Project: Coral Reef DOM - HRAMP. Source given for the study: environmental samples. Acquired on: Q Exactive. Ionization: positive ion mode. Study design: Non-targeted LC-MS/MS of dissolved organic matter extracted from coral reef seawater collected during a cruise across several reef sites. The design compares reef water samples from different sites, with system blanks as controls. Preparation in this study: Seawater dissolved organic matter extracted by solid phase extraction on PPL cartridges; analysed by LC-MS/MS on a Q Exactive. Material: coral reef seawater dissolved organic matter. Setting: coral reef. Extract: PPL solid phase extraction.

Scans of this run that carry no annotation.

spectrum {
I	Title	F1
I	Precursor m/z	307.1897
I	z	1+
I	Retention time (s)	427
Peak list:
151.0755 <999>
307.1894 <611>
207.1382 <378>
189.1277 <263>
231.1382 <211>
123.0805 <147>
109.0648 <146>
289.1796 <138>
249.1483 <125>
289.1427 <102>
187.1122 <101>
145.1012 <74>
159.1174 <65>
243.1376 <64>
233.1170 <63>
271.1681 <63>
165.0911 <59>
157.1013 <56>
261.1481 <56>
107.0855 <54>
109.1012 <52>
135.0803 <51>
213.1272 <50>
95.0854 <50>
125.0596 <49>
119.0856 <48>
251.1281 <48>
173.0965 <47>
}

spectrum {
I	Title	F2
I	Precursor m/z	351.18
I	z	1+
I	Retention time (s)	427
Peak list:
101.0598 <999>
351.1772 <260>
333.1691 <156>
287.1634 <126>
315.1583 <105>
305.1732 <84>
259.1684 <82>
269.1530 <69>
173.1322 <68>
95.0855 <65>
185.1325 <59>
107.0856 <59>
145.1013 <57>
315.1951 <56>
119.0854 <56>
109.1012 <56>
121.1013 <55>
273.1486 <55>
133.1011 <54>
161.0961 <54>
333.2053 <54>
231.1378 <54>
171.1167 <53>
245.1540 <51>
213.1275 <49>
109.0648 <49>
227.1438 <49>
159.1171 <47>
}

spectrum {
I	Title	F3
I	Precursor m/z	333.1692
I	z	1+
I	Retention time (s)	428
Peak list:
333.1676 <999>
287.1638 <438>
243.1747 <378>
173.1328 <350>
315.1579 <323>
225.1645 <249>
185.1328 <248>
171.1167 <219>
227.1786 <215>
259.1701 <207>
187.1486 <199>
241.1584 <177>
269.1535 <161>
315.1960 <141>
105.0698 <133>
157.1011 <129>
119.0856 <120>
107.0856 <117>
143.0860 <112>
183.1166 <111>
273.1476 <111>
159.1167 <109>
81.0699 <108>
271.1694 <108>
297.1840 <107>
201.1272 <107>
133.1011 <105>
261.1845 <101>
}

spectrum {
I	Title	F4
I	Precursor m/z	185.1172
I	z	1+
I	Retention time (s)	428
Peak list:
97.1013 <999>
125.0962 <528>
83.0857 <392>
107.0856 <377>
84.9599 <250>
79.0545 <214>
81.0702 <159>
93.0700 <124>
135.0805 <100>
109.1013 <89>
123.1169 <52>
111.0806 <47>
102.9704 <39>
83.0494 <39>
143.9968 <37>
149.1326 <30>
91.0543 <29>
121.1015 <29>
117.0698 <25>
125.9864 <25>
153.0915 <22>
162.0072 <21>
}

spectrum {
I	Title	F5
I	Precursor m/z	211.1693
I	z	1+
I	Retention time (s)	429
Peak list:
135.1169 <999>
175.1483 <691>
99.0442 <594>
133.1012 <414>
119.0857 <311>
107.0856 <231>
95.0857 <228>
93.0700 <225>
153.1274 <199>
81.0701 <147>
193.1590 <141>
141.0911 <139>
105.0699 <125>
123.1168 <115>
125.0964 <114>
109.1013 <107>
97.0649 <103>
99.0804 <101>
151.1120 <95>
211.1680 <87>
83.0856 <81>
137.0962 <76>
193.1227 <73>
147.1168 <73>
123.0807 <65>
109.0647 <62>
121.1012 <60>
155.1065 <49>
}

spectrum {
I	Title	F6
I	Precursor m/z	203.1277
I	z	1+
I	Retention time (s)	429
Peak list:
125.0962 <999>
97.1013 <780>
203.1278 <311>
107.0856 <287>
135.0805 <205>
83.0857 <195>
153.0912 <158>
139.0516 <85>
79.0545 <71>
157.1226 <67>
93.0700 <67>
81.0701 <52>
130.0464 <52>
148.0570 <40>
171.1016 <33>
189.1121 <29>
111.0805 <26>
}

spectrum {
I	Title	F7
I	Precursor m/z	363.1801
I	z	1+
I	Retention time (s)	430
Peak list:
363.1785 <999>
345.1692 <183>
299.1636 <156>
317.1748 <98>
271.1691 <98>
327.1587 <89>
281.1538 <78>
285.1477 <63>
159.1174 <59>
171.1172 <58>
257.1537 <58>
145.1013 <54>
119.0859 <51>
225.1277 <50>
95.0854 <48>
133.1011 <47>
173.0969 <47>
149.0234 <46>
109.0647 <46>
203.1064 <45>
215.1074 <44>
199.1121 <44>
107.0853 <43>
105.0700 <43>
301.1790 <42>
299.2000 <42>
309.1500 <41>
211.1479 <40>
}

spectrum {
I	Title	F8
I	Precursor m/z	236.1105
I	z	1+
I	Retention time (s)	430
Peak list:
204.0844 <999>
236.1104 <768>
206.0635 <190>
219.1081 <138>
158.0967 <103>
221.0872 <94>
173.1199 <44>
174.0918 <31>
}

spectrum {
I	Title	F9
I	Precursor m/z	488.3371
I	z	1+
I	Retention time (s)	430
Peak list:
488.3376 <999>
121.1013 <993>
119.0856 <507>
161.1328 <371>
135.1169 <295>
105.0699 <212>
93.0700 <207>
133.1011 <197>
107.0857 <186>
310.2004 <148>
470.3265 <99>
95.0855 <66>
91.0542 <63>
79.0545 <46>
308.1842 <28>
123.0805 <26>
81.0704 <25>
264.1961 <25>
447.3432 <25>
111.0808 <25>
137.0965 <23>
444.3099 <23>
159.1170 <21>
109.0645 <20>
}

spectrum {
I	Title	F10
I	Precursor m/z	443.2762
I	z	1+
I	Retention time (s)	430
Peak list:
443.2769 <999>
116.0529 <949>
88.0217 <419>
257.0994 <316>
283.1146 <96>
148.0249 <65>
187.0967 <37>
155.0703 <34>
150.0407 <24>
259.0854 <23>
}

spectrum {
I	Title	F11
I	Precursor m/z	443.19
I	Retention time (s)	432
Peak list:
116.0529 <999>
443.1905 <660>
88.0217 <397>
257.0998 <274>
283.1155 <79>
148.0251 <67>
187.0960 <34>
155.0702 <31>
150.0408 <23>
}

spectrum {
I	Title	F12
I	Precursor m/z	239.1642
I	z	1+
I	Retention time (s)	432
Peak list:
123.0805 <999>
105.0336 <510>
163.0756 <411>
121.1013 <239>
221.1541 <195>
239.1640 <158>
193.1589 <154>
101.0599 <144>
163.1121 <109>
119.0858 <99>
95.0855 <94>
93.0700 <92>
181.1220 <86>
161.1327 <84>
145.1012 <81>
203.1436 <80>
107.0855 <77>
139.1117 <73>
97.0647 <70>
85.0650 <70>
113.0597 <70>
185.1329 <69>
175.1482 <61>
151.0755 <61>
177.1277 <59>
105.0700 <53>
221.1200 <53>
133.1012 <51>
}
